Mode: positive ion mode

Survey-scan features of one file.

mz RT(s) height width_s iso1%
197.088 263 4.2e1 3 -
406.063 263 3.0e1 2 -
105.036 263 2.7e1 3 -
779.187 263 2.4e1 2 -
611.160 263 2.2e1 7 -
355.118 263 1.2e1 4 -
613.174 263 9.1e0 3 -
756.184 264 3.9e1 3 -
143.116 264 1.7e1 4 -
433.110 264 1.0e1 4 -
771.213 264 3.3e1 3 -
664.077 264 2.7e1 3 -
842.134 265 1.4e1 3 -
819.201 265 2.3e1 3 -
840.140 265 2.1e1 3 -
657.176 265 1.5e1 4 -
768.090 265 1.4e1 3 -
340.052 266 2.4e1 3 -
785.198 266 1.6e1 3 -
1465.305 266 1.4e1 3 -
145.931 266 1.0e1 3 -
114.975 266 1.2e1 12 -
634.066 266 1.2e1 4 -
115.969 267 1.3e1 14 -
249.114 268 2.2e1 3 -
209.082 268 1.1e1 3 -
579.173 269 4.2e1 8 -
158.008 269 2.7e1 20 -
114.969 269 9.7e0 4 -
737.079 269 3.9e1 4 -
737.753 270 1.0e1 4 -
593.166 270 2.5e1 5 -
360.223 270 1.8e1 4 -
494.206 270 1.8e1 4 -
655.138 271 3.0e1 3 -
777.098 271 2.8e1 3 -
682.144 272 4.8e1 2 -
716.155 272 3.1e1 3 -
699.151 272 1.9e1 3 -
686.147 272 1.6e1 4 -
177.061 272 1.1e1 6 -
128.953 272 3.9e1 5 -
145.935 273 1.4e1 7 -
147.050 273 1.1e1 4 -
117.938 273 1.1e1 4 -
578.169 274 1.4e1 6 -
171.999 275 1.7e1 6 -
758.227 276 3.5e1 4 -
114.973 276 1.5e1 2 -
158.003 276 1.5e1 7 -
112.017 276 1.4e1 12 -
462.276 277 1.8e1 3 -
582.154 277 2.5e1 3 -
356.238 277 1.9e1 3 -
130.012 277 1.1e1 15 -
347.172 278 4.6e1 3 -
640.162 278 3.1e1 4 -
233.085 278 2.6e1 3 -
554.222 278 1.3e1 4 -
578.167 279 1.5e1 5 -
137.065 279 3.6e1 3 -
611.159 279 2.5e1 4 -
607.169 279 9.7e0 4 -
521.195 280 3.6e1 3 -
609.191 281 3.3e1 5 -
303.056 281 2.9e1 4 -
375.006 281 3.0e1 4 -
540.246 281 2.0e1 3 -
112.016 282 1.7e1 4 -
111.985 282 1.6e1 11 -
584.239 283 1.7e1 5 -
112.964 283 1.2e1 4 -
114.976 283 1.1e1 4 -
111.989 284 1.2e1 4 -
481.114 285 1.9e1 5 -
577.164 285 4.3e1 6 -
625.175 285 2.1e1 2 -
110.020 285 1.6e1 15 -
158.007 287 2.6e1 17 -
325.115 287 1.1e1 5 -
115.969 288 2.6e1 6 -
141.961 288 3.1e1 3 -
597.178 289 1.0e1 7 -
114.974 290 1.0e1 5 -
165.059 291 4.7e1 3 -
854.142 291 4.1e1 3 -
796.141 291 1.4e1 4 -
799.173 291 3.2e1 2 -
813.185 291 2.5e1 2 -
463.125 291 1.7e1 4 -
398.065 291 1.4e1 3 -
1594.372 292 3.1e1 4 -
678.098 292 3.0e1 2 -
763.189 292 2.4e1 3 -
782.664 292 2.4e1 2 -
1511.431 292 2.2e1 3 -
812.670 292 2.0e1 3 -
810.142 292 1.7e1 2 -
1595.352 292 3.7e1 3 64
211.138 292 2.7e1 4 -
793.197 293 4.3e1 3 -
797.682 293 3.7e1 4 92
648.085 293 3.6e1 4 -
413.068 293 3.3e1 5 43
649.096 293 2.6e1 5 -
112.019 293 1.4e1 6 -
824.623 293 1.2e1 4 -
677.204 296 2.1e1 6 -
207.069 296 3.7e1 4 -
596.172 296 2.4e1 9 -
516.165 297 2.6e1 3 -
112.015 297 2.3e1 4 -
567.180 297 4.7e1 3 -
355.123 298 2.5e1 3 -
495.144 298 1.8e1 4 -
186.963 298 3.8e1 26 -
624.283 299 2.3e1 4 -
130.014 299 1.4e1 5 -
347.083 299 3.6e1 3 -
671.196 301 4.8e1 6 -
438.106 301 2.1e1 4 -
546.115 301 1.4e1 3 -
169.979 301 1.2e1 4 -
110.023 301 9.1e0 4 -
569.313 302 4.3e1 4 -
566.160 302 1.9e1 3 -
594.270 302 1.8e1 6 -
331.087 302 2.5e1 3 -
638.187 302 2.2e1 4 -
371.215 302 1.7e1 4 -
100.509 302 1.1e1 5 -
596.187 303 2.0e1 5 -
115.972 303 1.4e1 3 -
110.019 303 1.6e1 11 -
114.974 303 9.9e0 5 -
589.199 304 1.8e1 3 -
341.142 304 1.3e1 5 -
171.999 305 1.3e1 11 -
347.084 306 2.4e1 4 -
102.019 306 1.0e1 16 -
141.964 307 3.6e1 38 -
186.961 307 4.1e1 6 -
533.179 307 1.1e1 3 -
156.972 307 1.0e1 8 -
594.281 308 1.9e1 5 -
145.932 308 1.5e1 5 -
788.210 309 3.5e1 4 -
169.985 309 1.9e1 10 -
655.190 310 2.5e1 4 -
594.270 311 2.6e1 9 -
639.200 311 4.3e1 4 -
158.007 311 2.9e1 16 -
601.178 312 2.0e1 3 -
100.509 312 1.1e1 9 -
503.192 313 2.2e1 5 -
209.160 314 4.6e1 4 -
128.952 314 3.6e1 6 -
550.241 314 1.0e1 7 -
770.168 314 2.4e1 3 -
401.166 314 2.3e1 6 -
123.048 315 2.3e1 2 -
105.035 315 2.1e1 3 -
772.211 315 1.9e1 3 -
875.195 315 1.9e1 3 -
145.934 315 1.4e1 4 -
112.964 316 1.2e1 5 -
891.198 316 5.0e1 4 -
877.160 316 1.6e1 3 -
169.981 316 1.4e1 6 -
114.974 316 1.3e1 4 -
633.095 317 2.9e1 4 -
541.127 317 1.3e1 4 -
636.042 317 1.2e1 5 -
757.210 318 3.6e1 5 -
771.232 318 2.1e1 6 -
766.283 318 1.6e1 3 -
708.115 318 9.1e0 5 -
141.966 318 2.9e1 3 -
172.002 318 1.0e1 7 -
496.991 319 1.0e1 5 -
861.185 319 2.3e1 5 -
301.072 320 4.2e1 4 -
800.187 320 2.2e1 4 -
191.147 321 3.6e1 2 -
948.443 321 1.0e1 4 -
137.098 321 2.1e1 2 -
424.128 321 1.8e1 2 -
115.970 321 1.6e1 5 -
149.138 321 1.0e1 4 -
715.200 323 1.1e1 4 -
114.975 323 1.2e1 7 -
835.261 324 3.2e1 3 -
143.966 324 1.0e1 8 -
111.982 324 1.6e1 7 -
158.004 325 2.2e1 10 -
785.207 325 2.6e1 4 -
171.998 325 1.4e1 10 -
100.510 325 1.3e1 7 -
115.967 326 1.8e1 9 -
130.016 326 1.0e1 3 -
169.981 327 1.7e1 7 -
491.124 328 3.0e1 4 -
111.520 329 1.1e1 5 -
145.935 330 1.1e1 4 -
745.203 331 4.7e1 5 -
964.282 331 1.0e1 4 -
111.986 332 1.9e1 16 -
182.965 332 9.4e0 4 -
754.262 332 4.7e1 2 -
714.209 332 3.5e1 4 -
671.204 332 2.8e1 4 -
463.128 332 1.2e1 6 -
715.205 333 4.3e1 3 -
835.279 333 3.0e1 4 -
716.198 334 2.5e1 3 -
803.245 334 2.3e1 3 30
171.996 334 1.3e1 6 -
114.973 334 1.1e1 5 -
117.935 334 9.7e0 4 -
317.256 335 2.2e1 4 -
130.013 336 1.4e1 3 -
114.969 336 1.2e1 4 -
141.964 337 4.2e1 26 -
111.985 338 2.1e1 3 -
171.999 339 1.3e1 3 -
158.007 340 2.7e1 11 -
567.177 341 5.1e1 4 36
110.018 341 2.1e1 4 -
115.968 342 1.7e1 11 -
149.953 342 1.0e1 4 -
493.146 342 2.3e1 4 -
139.994 343 1.6e1 6 -
112.963 343 1.4e1 6 -
158.011 343 3.0e1 7 -
711.207 344 1.3e1 5 -
130.013 344 1.1e1 10 -
285.177 345 1.6e1 4 -
680.208 345 1.4e1 3 -
171.999 345 1.3e1 3 -
331.087 347 3.2e1 3 -
102.017 347 1.2e1 5 -
430.005 347 1.1e1 4 -
186.963 347 4.5e1 28 -
330.082 347 2.0e1 5 -
111.521 347 1.1e1 13 -
451.266 348 1.2e1 3 -
145.934 349 1.5e1 5 -
141.962 351 3.6e1 13 -
114.975 351 1.2e1 6 -
154.994 352 2.0e1 4 -
139.987 352 1.5e1 4 -
172.001 352 1.4e1 6 -
241.889 353 9.8e0 8 -
237.960 354 4.5e1 4 -
233.991 354 1.8e1 3 -
171.150 354 1.1e1 5 -
139.042 354 3.7e1 4 -
159.967 356 1.7e1 6 -
358.146 356 3.3e1 3 -
689.219 356 2.4e1 4 -
114.972 356 1.1e1 7 -
717.206 357 1.7e1 3 -
1137.128 357 1.2e1 3 -
111.986 358 3.0e1 7 -
158.008 358 2.6e1 7 -
169.983 358 1.5e1 7 -
687.199 359 2.7e1 3 -
685.190 359 1.7e1 2 -
130.011 360 1.6e1 11 -
110.019 361 1.9e1 10 -
112.018 361 2.7e1 16 -
599.134 363 1.6e1 3 -
701.208 363 1.2e1 5 -
775.220 364 4.5e1 2 -
169.983 364 2.5e1 4 -
353.093 364 1.7e1 4 -
117.940 364 9.5e0 8 -
117.937 364 1.1e1 7 -
186.961 365 4.5e1 15 -
331.090 365 1.8e1 5 -
557.165 365 1.0e1 3 -
154.992 365 1.5e1 8 -
527.157 365 1.1e1 4 -
497.153 366 1.0e1 5 -
671.208 367 2.8e1 3 -
629.140 367 3.5e1 3 -
111.984 368 1.8e1 7 -
691.226 368 1.3e1 5 -
114.970 368 1.1e1 3 -
690.213 369 3.8e1 6 -
139.988 369 1.3e1 3 -
172.002 369 1.1e1 10 -
102.015 369 9.8e0 11 -
171.993 369 1.3e1 7 -
158.007 370 2.8e1 10 -
112.959 372 1.1e1 2 -
114.975 372 1.5e1 3 -
141.963 373 3.5e1 12 -
823.348 373 4.2e1 2 -
241.887 373 1.1e1 9 -
236.948 373 1.0e1 7 -
557.170 374 3.3e1 5 -
154.996 374 1.6e1 7 -
115.079 375 1.5e1 4 -
182.975 376 1.2e1 4 -
159.971 376 1.7e1 9 -
288.071 377 1.2e1 3 -
111.988 378 2.1e1 12 -
430.133 379 4.4e1 4 -
481.317 379 3.1e1 4 -
613.163 380 2.3e1 3 -
172.000 380 1.4e1 5 -
169.982 380 2.2e1 4 -
669.183 381 3.8e1 3 -
158.006 381 1.9e1 4 -
442.269 382 2.5e1 3 -
479.149 383 1.1e1 3 -
111.521 383 9.1e0 7 -
802.222 384 2.5e1 4 -
832.175 384 1.5e1 4 -
797.283 384 4.9e1 3 -
778.240 384 2.6e1 3 -
255.217 384 2.6e1 3 -
556.156 385 2.3e1 3 -
169.976 385 1.3e1 3 -
139.990 386 1.2e1 6 -
195.140 387 1.4e1 3 -
669.192 388 2.7e1 4 -
145.932 388 1.5e1 5 -
154.991 388 1.7e1 8 -
236.949 391 1.2e1 4 -
141.963 391 3.5e1 7 -
159.976 391 1.2e1 5 -
111.984 392 2.6e1 8 -
156.974 393 1.3e1 8 -
258.890 393 1.1e1 10 -
102.015 393 1.0e1 8 -
699.198 393 2.9e1 4 31
145.936 394 1.7e1 11 -
112.018 394 3.1e1 31 -
117.937 394 1.2e1 14 -
114.977 396 1.3e1 4 -
549.316 397 4.1e1 4 -
315.235 397 3.3e1 2 -
729.376 397 2.6e1 3 -
169.981 397 1.8e1 13 -
112.958 397 1.7e1 3 -
550.307 397 1.5e1 4 -
301.261 398 1.6e1 4 -
764.411 398 1.5e1 5 -
271.211 398 1.2e1 5 -
100.514 398 1.0e1 5 -
111.521 398 9.1e0 9 -
158.007 399 2.6e1 12 -
171.997 400 1.4e1 19 -
113.017 400 1.0e1 6 -
141.965 402 4.7e1 29 -
102.015 402 9.7e0 4 -
128.957 403 5.1e1 5 -
111.988 403 2.2e1 10 -
159.966 403 1.6e1 7 -
114.973 403 1.1e1 5 -
117.945 403 9.1e0 3 -
159.117 404 1.1e1 3 -
154.994 405 1.2e1 6 -
158.006 405 2.5e1 22 -
172.000 408 1.6e1 4 -
102.015 408 1.1e1 7 -
158.009 408 2.3e1 4 -
169.985 408 1.7e1 11 -
130.015 409 1.3e1 5 -
111.520 410 1.0e1 4 -
169.978 412 1.6e1 10 -
139.991 412 1.5e1 5 -
156.971 412 1.4e1 5 -
114.972 412 1.3e1 4 -
111.986 414 3.0e1 7 -
112.958 414 1.5e1 4 -
102.019 414 1.3e1 7 -
111.523 414 9.3e0 5 -
141.962 415 4.6e1 4 -
115.967 416 2.0e1 13 -
112.962 417 1.4e1 3 -
130.010 418 1.3e1 9 -
139.995 418 1.3e1 8 -
111.989 419 2.0e1 6 -
154.997 420 1.6e1 5 -
112.958 420 1.2e1 5 -
557.175 421 3.3e1 3 -
171.997 421 1.5e1 4 -
100.508 422 1.1e1 4 -
111.986 422 2.5e1 15 -
159.970 423 1.6e1 4 -
115.970 423 1.6e1 6 -
145.933 423 1.4e1 5 -
156.970 424 1.7e1 7 -
430.011 425 1.9e1 3 -
426.017 425 1.3e1 3 -
333.102 425 2.7e1 4 -
330.080 425 2.2e1 5 -
